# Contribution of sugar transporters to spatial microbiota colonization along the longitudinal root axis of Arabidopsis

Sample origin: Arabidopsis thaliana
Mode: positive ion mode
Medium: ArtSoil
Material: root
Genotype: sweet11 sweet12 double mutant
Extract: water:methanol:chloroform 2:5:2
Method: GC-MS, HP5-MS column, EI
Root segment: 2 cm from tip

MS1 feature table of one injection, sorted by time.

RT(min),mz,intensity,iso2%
11.24,221.0,3.4e3,-
11.24,144.0,2.2e3,-
11.24,216.1,9.8e3,-
11.24,245.0,3.7e3,-
11.25,117.0,1.5e4,18
11.25,204.1,7.1e3,-
11.25,292.1,6.7e3,-
11.25,334.1,6.4e3,15
11.25,163.0,5.4e3,-
11.25,70.0,4.9e3,-
11.25,132.0,4.7e3,-
11.25,349.1,4.6e3,-
11.25,190.0,4.2e3,-
11.25,244.0,3.7e3,-
11.25,116.0,3.0e3,-
11.25,191.0,2.5e3,-
11.25,205.0,2.4e3,-
11.25,135.0,2.1e3,-
11.25,246.0,1.9e3,-
11.25,133.0,1.3e4,-
11.25,306.1,1.1e4,17
11.25,189.1,7.5e3,-
11.25,203.0,7.1e3,-
11.25,72.1,6.9e3,-
11.25,142.0,5.2e3,-
11.25,172.0,4.2e3,-
11.25,115.0,4.2e3,-
11.25,98.0,2.1e3,-
11.25,173.0,1.9e3,-
11.26,99.0,2.3e3,-
11.27,154.1,4.0e3,-
11.27,228.1,3.3e3,-
11.27,112.0,2.7e3,-
11.27,273.0,2.5e3,-
11.27,121.5,7.4e3,-
11.27,140.0,6.5e3,-
11.27,214.0,3.4e3,-
11.27,67.0,2.7e3,-
11.27,107.8,1.9e3,-
11.27,86.0,3.1e3,-
11.27,85.0,2.5e3,-
11.27,93.1,1.9e3,-
11.28,237.1,4.6e3,-
11.28,283.1,3.6e3,15
11.28,141.0,2.2e3,-
11.28,254.1,2.1e3,-
11.28,222.0,2.0e3,-
11.28,84.1,1.2e4,-
11.28,276.1,2.2e3,-
11.29,186.0,2.6e3,-
11.29,170.0,2.0e3,-
11.29,297.1,2.7e3,-
11.33,232.1,3.5e3,-
11.33,102.0,2.6e3,-
11.33,246.1,1.6e4,-
11.33,216.1,1.6e4,14
11.33,100.0,1.3e4,-
11.33,143.0,1.3e4,-
11.33,130.0,1.1e4,-
11.33,142.1,9.7e3,-
11.33,144.2,5.1e3,-
11.33,247.1,5.1e3,-
11.33,214.1,4.2e3,-
11.33,129.0,3.9e3,-
11.33,101.0,3.3e3,-
11.33,114.0,3.3e3,-
11.33,219.0,2.2e3,-
11.33,221.0,2.1e3,-
11.33,248.0,2.0e3,-
11.33,172.1,1.1e4,-
11.33,133.0,1.0e4,-
11.33,146.1,6.9e3,-
11.33,68.0,2.3e3,-
11.36,258.1,3.9e3,-
11.36,299.0,3.4e3,14
11.38,144.0,4.7e3,-
11.38,145.0,1.9e3,-
11.39,83.1,1.6e4,-
11.39,132.0,7.3e3,-
11.39,96.1,4.0e3,-
11.39,95.1,3.2e3,-
11.39,228.1,1.9e3,-
11.39,245.2,1.8e4,7
11.39,159.1,1.7e4,9
11.39,231.1,1.7e4,7
11.39,157.0,1.6e4,-
11.39,213.1,1.4e4,-
11.39,111.1,1.2e4,-
11.39,115.1,1.0e4,-
11.39,139.1,9.4e3,29
11.39,109.1,8.6e3,-
11.39,216.1,7.1e3,-
11.39,217.1,4.6e3,-
11.39,201.1,3.7e3,-
11.39,113.0,3.6e3,-
11.39,85.0,3.3e3,-
11.39,116.0,3.3e3,-
11.39,185.0,2.4e3,-
11.39,257.1,1.9e3,-
11.39,143.0,9.2e3,-
